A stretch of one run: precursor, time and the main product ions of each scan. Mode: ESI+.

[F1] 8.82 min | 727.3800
++, 10-50%: 184.0829; 327.2596; 597.3047; 642.3404; 653.3586; 664.2665; 667.4136; 668.5767; 683.1161; 691.4313; 700.2524; 710.4176. +++, 50-100%: 669.2471; 709.3015.

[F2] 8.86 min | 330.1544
+, 0-10%: 165.0312; 206.1921; 229.1289; 239.1164; 269.2752; 271.2262. ++, 10-50%: 145.0112; 186.1514; 258.1567; 268.2106; 295.1587; 312.2060. +++, 50-100%: 207.1050; 313.1873.

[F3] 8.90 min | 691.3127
+, 0-10%: 184.9737; 327.1124; 413.2035; 546.4080; 592.4614; 593.4420; 630.9211; 631.5244; 632.5180; 633.3164; 659.3743. ++, 10-50%: 673.4473; 674.3826. +++, 50-100%: 183.9458.

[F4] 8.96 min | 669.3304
+, 0-10%: 245.0938; 501.1440. ++, 10-50%: 181.0261; 283.1092; 313.1199; 669.3300. +++, 50-100%: 369.1826; 557.2063; 613.2685.

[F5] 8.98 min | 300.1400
+, 0-10%: 170.1131; 171.1228; 215.0837; 237.1864; 240.0318. ++, 10-50%: 114.0143; 197.1912; 282.1272. +++, 50-100%: 283.2929.

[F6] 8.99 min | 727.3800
++, 10-50%: 328.2417; 377.1772; 624.1677; 639.4003; 642.3495; 667.4087; 691.4658; 698.5250; 700.2475; 710.5314. +++, 50-100%: 327.2655; 668.3443; 669.4771; 709.3265.

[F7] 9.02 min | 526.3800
++, 10-50%: 104.1068; 105.1101; 185.0770; 186.0777; 508.3662; 526.3769. +++, 50-100%: 184.0733.

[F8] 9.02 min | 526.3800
+, 0-10%: 185.9647; 506.4033. ++, 10-50%: 183.9567; 184.9710; 507.2981. +++, 50-100%: 508.2893.

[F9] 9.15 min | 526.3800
++, 10-50%: 104.1068; 105.1101; 185.0769; 186.0777; 508.3660; 526.3768. +++, 50-100%: 184.0733.

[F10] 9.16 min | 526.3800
+, 0-10%: 185.0182; 186.0150. ++, 10-50%: 184.0205; 507.3763. +++, 50-100%: 508.3253.

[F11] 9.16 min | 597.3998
+++, 50-100%: 219.1743.

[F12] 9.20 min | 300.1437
+, 0-10%: 155.1682; 168.1950; 200.0225; 241.1299; 244.1537; 264.3059; 272.3017. ++, 10-50%: 254.2344. +++, 50-100%: 282.1988; 283.2135.

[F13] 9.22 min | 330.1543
+, 0-10%: 145.0563; 254.1217; 255.2070; 258.1071; 269.2171; 272.3046; 284.1658. ++, 10-50%: 92.0242; 186.0133; 268.2113; 311.2286; 312.2686; 313.1685. +++, 50-100%: 207.0299.

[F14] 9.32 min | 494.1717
++, 10-50%: 364.2422; 407.4285; 426.2357; 435.4286; 445.1133; 446.1986; 450.4966; 452.9470; 458.3662; 459.3382; 475.3710; 477.2482; 485.8291. +++, 50-100%: 476.4032.

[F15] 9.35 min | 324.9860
+, 0-10%: 163.0003; 165.0691; 206.9732; 236.9677; 240.0067; 268.9741; 289.2235; 308.2051. ++, 10-50%: 265.0538; 267.1138; 279.0724; 283.0917; 306.2434. +++, 50-100%: 307.1848.

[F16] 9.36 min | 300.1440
+, 0-10%: 155.0722; 166.1779; 169.0055; 172.0915; 182.2122; 195.2502; 205.2451; 254.2041; 258.0488; 264.2526; 265.2047. ++, 10-50%: 152.0473; 283.1001. +++, 50-100%: 282.2429.

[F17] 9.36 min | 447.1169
++, 10-50%: 149.0448; 150.0435; 151.0416; 318.8557; 342.0179; 343.0150; 356.9007; 358.8987; 360.0290; 361.0257; 417.7845. +++, 50-100%: 344.0156; 362.0261; 407.7886.

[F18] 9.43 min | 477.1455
+, 0-10%: 357.1138; 377.0078; 388.9486; 403.1304; 418.3821; 421.1644; 435.2608. ++, 10-50%: 417.0251; 419.2626; 440.4165; 441.2747; 458.2937; 460.2115. +++, 50-100%: 459.2693.

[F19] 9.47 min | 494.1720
+, 0-10%: 281.0631; 283.1707; 295.2302; 446.1177; 471.0432; 486.2687. ++, 10-50%: 432.0227; 434.2426; 452.9257; 458.4335; 475.3059; 477.3071; 485.3714. +++, 50-100%: 476.2985.

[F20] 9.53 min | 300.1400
+, 0-10%: 222.1312; 229.2586. ++, 10-50%: 100.0726; 133.0756; 167.9654; 200.0821; 210.1747; 238.1687; 240.0916; 241.0961; 258.1861; 259.1101. +++, 50-100%: 282.2415; 283.0856.

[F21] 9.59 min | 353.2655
++, 10-50%: 95.1002; 109.0412; 123.1058; 151.0595; 165.1590; 179.1803; 193.1580; 221.2137; 265.1642; 293.2455; 295.1976; 317.2829. +++, 50-100%: 230.0671; 335.2904.

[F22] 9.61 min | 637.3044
+, 0-10%: 307.0794; 413.0531; 449.1684; 619.4395; 628.9481. ++, 10-50%: 337.0679; 469.0874; 525.1472. +++, 50-100%: 393.0078; 581.2141.

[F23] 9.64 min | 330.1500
+, 0-10%: 145.0662; 187.1370; 258.1668; 270.1721; 272.1948; 284.2655. ++, 10-50%: 185.9874; 268.2302; 269.2350; 312.2808; 313.1578. +++, 50-100%: 207.1038.

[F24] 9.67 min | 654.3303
+, 0-10%: 117.0103; 329.0977; 330.1013; 409.0616. ++, 10-50%: 181.0258; 369.1823; 447.1693; 448.1732; 541.1559; 542.1608; 597.2173; 637.3053. +++, 50-100%: 370.1856; 598.2205.

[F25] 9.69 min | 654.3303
+, 0-10%: 597.2465. ++, 10-50%: 447.1613; 448.2127; 598.2152. +++, 50-100%: 369.1908; 370.1832; 637.2720.

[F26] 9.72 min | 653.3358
+, 0-10%: 597.2779; 621.3105. ++, 10-50%: 181.0261; 447.1695; 653.3399. +++, 50-100%: 369.1826.

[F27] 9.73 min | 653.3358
++, 10-50%: 447.1500; 597.2343. +++, 50-100%: 369.1856.

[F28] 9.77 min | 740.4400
+, 0-10%: 309.2790; 621.3123; 653.3434. ++, 10-50%: 447.1695. +++, 50-100%: 184.0733; 369.1827.

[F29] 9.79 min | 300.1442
+, 0-10%: 176.0460; 207.1111; 211.1580; 230.2716; 243.0905; 258.0771. ++, 10-50%: 240.1494; 282.0234. +++, 50-100%: 283.2897.

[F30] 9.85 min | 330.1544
+, 0-10%: 124.0181; 145.0126; 165.1198; 255.1776; 258.2709; 270.1526; 298.1502; 302.7484. ++, 10-50%: 186.0442; 268.3153; 269.2314; 272.0728; 313.1993. +++, 50-100%: 207.0918.

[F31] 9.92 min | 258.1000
+, 0-10%: 106.1212; 179.1735; 184.1563; 196.2300; 209.1722; 214.9938; 223.1774; 229.2042. ++, 10-50%: 100.1178; 187.2315; 190.0536; 199.0122; 239.1956. +++, 50-100%: 241.2113.

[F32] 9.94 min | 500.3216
+, 0-10%: 292.2145; 426.2579; 455.7646. ++, 10-50%: 415.0005; 416.0527; 427.0542; 430.1168; 440.3158; 442.1293; 444.1887; 465.3364; 481.5822. +++, 50-100%: 482.3708; 483.3500.

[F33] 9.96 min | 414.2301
++, 10-50%: 191.0872; 251.2130; 301.9284; 307.8368; 326.9222; 344.9458; 354.1366; 373.7160; 379.2460. +++, 50-100%: 301.0352; 357.1013; 395.2557; 396.1743; 397.1922.

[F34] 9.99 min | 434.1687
++, 10-50%: 236.9843; 416.9427. +++, 50-100%: 385.0070.

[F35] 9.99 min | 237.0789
+, 0-10%: 171.0906; 172.1839; 191.1259; 210.1435; 220.1446. ++, 10-50%: 104.1405; 159.1113; 163.0921; 176.1112; 177.2233; 179.2290; 201.1488; 208.8908. +++, 50-100%: 219.2554.

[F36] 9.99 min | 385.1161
+, 0-10%: 237.0795; 297.0458. ++, 10-50%: 149.0449; 181.0711; 281.0512; 299.0617. +++, 50-100%: 163.0605.

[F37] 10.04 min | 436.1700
+, 0-10%: 165.0570. ++, 10-50%: 163.0603; 238.0803. +++, 50-100%: 237.0795; 239.0760.

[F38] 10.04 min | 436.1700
+, 0-10%: 238.0894; 386.2064. ++, 10-50%: 237.0672; 239.0286; 418.8069. +++, 50-100%: 387.0644.

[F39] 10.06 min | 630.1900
+, 0-10%: 224.0966; 612.6820. ++, 10-50%: 223.0327; 225.0852; 355.1654; 356.2770; 357.1938; 371.1209; 372.1531; 445.1223; 446.1893; 447.1386; 595.0305. +++, 50-100%: 373.1316.

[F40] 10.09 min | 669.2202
++, 10-50%: 309.1928; 321.1562; 367.3454; 533.0070; 537.0630; 573.5273; 584.2944; 609.1957; 610.2817; 611.4944; 641.6381; 650.3950; 651.4461. +++, 50-100%: 613.2244.

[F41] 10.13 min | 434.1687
++, 10-50%: 237.0451; 416.9251. +++, 50-100%: 385.0417.

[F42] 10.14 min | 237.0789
+, 0-10%: 104.0383; 123.0887; 176.9914; 195.9917; 201.1666. ++, 10-50%: 136.9812; 159.1016; 179.1371; 191.2246; 219.9483. +++, 50-100%: 219.1464.

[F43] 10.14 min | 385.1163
+, 0-10%: 237.0795; 297.0459. ++, 10-50%: 149.0448; 181.0711; 281.0513; 299.0618. +++, 50-100%: 163.0605.

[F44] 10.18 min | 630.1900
+, 0-10%: 578.9426; 612.1536; 613.0699. ++, 10-50%: 207.0692; 223.1579; 225.1054; 355.2349; 357.0531; 371.0514; 372.0718; 445.1362; 447.1025; 595.2040. +++, 50-100%: 373.1687.

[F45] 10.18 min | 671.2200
++, 10-50%: 402.2155; 481.2722. +++, 50-100%: 351.2780; 356.0701; 521.3334; 573.5009; 579.3765; 586.5975; 605.6370; 611.3821; 613.8925; 637.4512; 654.0073; 662.8325.

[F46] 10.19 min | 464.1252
+, 0-10%: 277.2486; 403.2526; 404.3283; 413.2677; 427.0930; 429.0063. ++, 10-50%: 191.1565; 239.1375; 319.2952; 405.3161; 423.2289. +++, 50-100%: 445.4037; 446.3198; 447.0097.

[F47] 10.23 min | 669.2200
++, 10-50%: 295.2986; 425.3438; 488.5565; 511.1841; 579.1530; 584.1535; 609.4174; 611.5220; 624.6796; 642.2874; 650.7270; 652.5099. +++, 50-100%: 613.3165; 651.5836.

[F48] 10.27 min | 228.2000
++, 10-50%: 175.1301; 210.2641. +++, 50-100%: 193.1243; 211.1648.

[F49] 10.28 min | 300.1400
++, 10-50%: 74.0024; 114.0047; 140.9375; 169.0796; 177.1637; 199.2171; 200.2115; 209.0664; 254.8246; 258.1606; 263.9895; 265.0868. +++, 50-100%: 282.2289; 283.1393.

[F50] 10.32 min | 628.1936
++, 10-50%: 201.1655; 329.2057. +++, 50-100%: 227.9259; 229.9239; 241.8905; 244.1541; 267.9683; 269.9648; 291.7261; 318.8546; 358.9002; 424.7934; 610.4179.

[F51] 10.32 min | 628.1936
++, 10-50%: 223.0471; 355.0700; 415.3072; 429.1298; 439.4162; 445.0847; 569.7729; 583.5180; 592.5105; 593.2577; 609.7499; 610.3658; 611.3916. +++, 50-100%: 371.0440.

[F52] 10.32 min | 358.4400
+, 0-10%: 229.9237; 300.8447; 317.8601. ++, 10-50%: 267.9682; 269.9662. +++, 50-100%: 318.8564; 328.8521.

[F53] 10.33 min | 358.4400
++, 10-50%: 170.9868; 235.1750; 270.0935; 283.0302; 287.0922; 297.3485; 298.2573; 299.3498; 301.3362; 343.0776. +++, 50-100%: 255.1217; 268.0188; 300.1873; 341.4115.

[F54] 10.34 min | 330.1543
+, 0-10%: 175.0422; 254.2744; 255.3210; 258.2967; 302.9930; 311.3284. ++, 10-50%: 145.1169; 185.9823; 269.3378; 270.1942; 272.2517; 312.3566; 313.3521. +++, 50-100%: 207.0786.

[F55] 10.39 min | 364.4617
++, 10-50%: 109.1093; 190.0919; 238.1503; 276.2312; 290.3055; 302.8283; 305.2563; 307.2052; 328.2721; 336.9989; 354.9566; 356.1460. +++, 50-100%: 346.3135; 347.3000.

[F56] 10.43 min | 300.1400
+, 0-10%: 146.9202. ++, 10-50%: 123.0942; 136.8422; 139.0895; 168.1080; 179.1366; 211.2063; 212.0570; 240.0585; 258.0788; 265.0027; 272.0921. +++, 50-100%: 282.2404; 283.1945.

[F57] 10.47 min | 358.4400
+, 0-10%: 300.8451. ++, 10-50%: 267.9679; 269.9661. +++, 50-100%: 318.8564; 328.8520.

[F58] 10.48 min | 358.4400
++, 10-50%: 169.1652; 209.2420; 271.2031; 281.2607; 285.2270; 286.1113; 300.3377; 317.8722; 321.9220; 327.1812; 343.3404. +++, 50-100%: 319.2120; 340.2406; 341.3772.

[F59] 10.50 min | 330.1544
+, 0-10%: 258.0977. ++, 10-50%: 145.1043; 186.0581. +++, 50-100%: 330.1553.

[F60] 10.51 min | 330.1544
+, 0-10%: 137.0994; 258.2026; 272.2006; 302.8958; 311.2382. ++, 10-50%: 145.1190; 183.0751; 186.1471; 255.2098; 268.2372; 269.2305; 312.1919; 313.1946. +++, 50-100%: 207.1221.

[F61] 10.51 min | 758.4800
+, 0-10%: 149.0446; 221.0839; 225.0426; 299.0613; 341.0170; 359.0307; 429.0842; 699.9132. ++, 10-50%: 281.0509; 355.0695; 415.0358; 699.4196. +++, 50-100%: 184.0732; 575.4272.

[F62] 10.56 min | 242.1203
+, 0-10%: 186.1087. ++, 10-50%: 123.0412; 124.1327; 168.8744; 183.0705; 184.1566; 189.0474; 196.1273; 200.0924; 207.0687; 213.9426; 225.1664. +++, 50-100%: 182.1130; 224.1484.

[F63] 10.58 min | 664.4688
++, 10-50%: 197.0493; 223.0810; 331.1951; 467.3415; 508.3101; 559.4463; 600.3710; 629.5480; 647.3730. +++, 50-100%: 540.4087; 572.3948; 608.3605; 632.3560; 646.3831.

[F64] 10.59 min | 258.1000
+, 0-10%: 100.1401; 103.9937; 107.1055; 158.9915; 168.0732; 225.0060. ++, 10-50%: 151.0646; 172.2177; 198.1059; 199.0338; 200.0012; 229.0376. +++, 50-100%: 240.0840; 241.0354.

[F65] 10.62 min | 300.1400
+, 0-10%: 254.1978; 289.2188; 298.3072. ++, 10-50%: 123.0050; 145.0952; 165.9938; 208.2015; 222.1728; 239.9838; 257.2751; 258.1620; 264.1368; 282.2257. +++, 50-100%: 283.1717.

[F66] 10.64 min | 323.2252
+, 0-10%: 123.0908; 137.0275; 179.1274; 193.1161; 261.1827; 291.0900. ++, 10-50%: 209.0303; 263.1125; 265.2290; 277.1807; 281.2951; 287.2217; 306.0375. +++, 50-100%: 305.1667.

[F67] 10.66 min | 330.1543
+, 0-10%: 145.1044; 258.0972. ++, 10-50%: 186.0582. +++, 50-100%: 330.1555.

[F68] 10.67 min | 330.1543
+, 0-10%: 187.0546; 255.0953; 256.0316; 272.2697; 285.0891. ++, 10-50%: 145.1334; 257.9612; 268.2274; 269.3014; 311.3108; 312.2354. +++, 50-100%: 186.0093; 207.0432; 313.1675.

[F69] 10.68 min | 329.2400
++, 10-50%: 123.0884; 137.0378; 145.1017; 181.1143; 183.0533; 187.1458; 197.1304; 269.0411; 312.1358. +++, 50-100%: 186.0262; 253.0055; 255.1264; 268.1534; 311.1606.

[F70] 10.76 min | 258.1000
+, 0-10%: 101.0884; 128.0268; 166.1887; 177.0512; 184.1262; 198.1877; 226.2060; 230.1159. ++, 10-50%: 199.0462. +++, 50-100%: 240.1608; 241.2064.

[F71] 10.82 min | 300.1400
++, 10-50%: 97.9920; 106.0231; 131.1582; 150.0320; 162.0584; 200.0370; 212.2670; 249.9312; 254.1705; 265.1667; 268.1281. +++, 50-100%: 240.0423; 282.1024; 283.0669.

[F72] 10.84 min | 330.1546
+, 0-10%: 165.1262; 255.2177; 257.1996; 314.0984. ++, 10-50%: 144.9622; 186.0304; 269.3093; 272.1726; 295.2558; 303.0164; 311.2686; 313.2069. +++, 50-100%: 207.1001; 312.3234.

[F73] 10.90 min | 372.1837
+, 0-10%: 128.9938; 283.2288; 290.9610; 326.3198; 336.2397; 344.1915. ++, 10-50%: 186.0866; 259.1243; 260.0521; 287.0291; 313.1073; 354.0532; 355.0930. +++, 50-100%: 356.0948.

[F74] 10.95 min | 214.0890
+, 0-10%: 129.0004; 182.0079. ++, 10-50%: 115.0481; 126.0605; 138.0266; 154.1063; 155.1550; 158.0923; 168.0053; 172.2137; 186.0619. +++, 50-100%: 179.2143; 196.0773; 197.1662.

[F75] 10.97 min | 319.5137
++, 10-50%: 108.1332; 128.0800; 153.1036; 156.1824; 175.0137; 217.1917; 241.1918; 278.0705; 279.0551. +++, 50-100%: 95.0480; 111.0735; 190.9790; 222.9098; 301.3310.

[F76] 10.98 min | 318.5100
+, 0-10%: 134.1371; 141.1331; 150.1421; 185.2298. ++, 10-50%: 94.0924; 110.1204; 127.1194; 159.1680; 181.8555; 191.1992; 207.2157; 276.2654. +++, 50-100%: 95.0959; 111.0332.

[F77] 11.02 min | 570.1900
+, 0-10%: 357.0201; 372.0287; 478.3698; 504.9390; 553.3334. ++, 10-50%: 371.0522; 373.0111; 477.2955. +++, 50-100%: 520.9757.

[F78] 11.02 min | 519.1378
+, 0-10%: 167.0552; 225.0464; 239.2847; 377.0271. ++, 10-50%: 147.0655; 221.0857; 326.9659; 341.0179; 344.9756; 415.0361. +++, 50-100%: 149.0447; 281.0510; 299.0616.

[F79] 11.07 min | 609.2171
++, 10-50%: 283.1935; 309.2660; 343.2264; 535.3701; 541.2289; 548.8292; 549.4456; 551.3528; 553.3072; 573.3564; 592.3417; 599.7403. +++, 50-100%: 590.4700; 591.4399.

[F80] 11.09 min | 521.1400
+, 0-10%: 298.9476; 301.0329; 502.5149; 503.4217. ++, 10-50%: 280.9976; 282.0507; 283.0491; 504.3955. +++, 50-100%: 505.0499.

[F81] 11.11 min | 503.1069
+, 0-10%: 239.0950. ++, 10-50%: 147.0657; 167.0555; 221.0845; 326.9659; 341.0179; 344.9766; 359.0287. +++, 50-100%: 149.0449; 281.0513; 299.0619; 415.0371.

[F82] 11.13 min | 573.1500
+, 0-10%: 405.7954; 554.3445. +++, 50-100%: 573.1471.

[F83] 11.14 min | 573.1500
+, 0-10%: 488.9035; 558.3094. ++, 10-50%: 211.1593; 373.1097; 374.0984; 375.1529; 515.4771; 522.9923; 554.6301; 556.3533; 563.8507; 564.5150. +++, 50-100%: 524.1346; 555.4441.

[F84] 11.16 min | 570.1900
+, 0-10%: 338.2318; 340.4045; 372.0516; 430.2982; 476.3970; 505.1398; 520.0161. ++, 10-50%: 339.2290; 371.0655; 373.0943; 477.3188; 478.3836. +++, 50-100%: 521.0616.

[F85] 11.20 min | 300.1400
+, 0-10%: 152.0582; 154.1097; 190.2440; 208.0563; 230.0917; 258.9581; 259.8943. ++, 10-50%: 169.0341; 195.2075; 240.1269; 258.1494; 264.3254; 268.2534. +++, 50-100%: 283.3192.

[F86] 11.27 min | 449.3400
+, 0-10%: 138.9928; 140.9912; 320.8551; 359.9014; 391.7758; 408.7926; 418.7831. ++, 10-50%: 179.0355; 181.0333; 318.8567; 358.8980; 360.8972. +++, 50-100%: 409.7872; 419.7823.

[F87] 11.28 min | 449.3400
+, 0-10%: 189.1606; 309.1507; 335.1987; 387.2868; 390.0206; 433.0896. ++, 10-50%: 361.3015; 389.2162; 391.2592; 403.2854; 413.2855; 422.1322; 432.0798. +++, 50-100%: 431.2854.

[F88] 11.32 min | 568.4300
+, 0-10%: 550.3168. ++, 10-50%: 338.2075; 430.2725. +++, 50-100%: 476.2723.

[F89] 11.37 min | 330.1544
+, 0-10%: 258.2154; 284.1325; 311.1621. ++, 10-50%: 145.0622; 186.0221; 268.2557; 269.1593; 270.2018; 271.2103; 272.1985; 312.1356; 313.1163; 330.1531. +++, 50-100%: 207.0345.

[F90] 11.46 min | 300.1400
++, 10-50%: 113.9811; 139.0252; 158.9481; 198.1262; 215.1221; 229.2372; 239.2511; 241.0234; 254.1901; 258.1367; 258.9864; 272.9092. +++, 50-100%: 282.1331; 283.1883.

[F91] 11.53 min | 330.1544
+, 0-10%: 137.1283; 165.1108; 260.2886; 270.1774; 289.0797; 311.2646. ++, 10-50%: 145.1470; 186.1335; 258.1461; 268.2587; 269.2672; 312.2343; 313.1860. +++, 50-100%: 207.1125.

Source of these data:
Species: Homo sapiens
Mass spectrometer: LTQ Velos ETD
Method: LC-MS/MS lipidomics, positive mode
Clinical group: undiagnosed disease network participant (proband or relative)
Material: blood plasma
Dataset: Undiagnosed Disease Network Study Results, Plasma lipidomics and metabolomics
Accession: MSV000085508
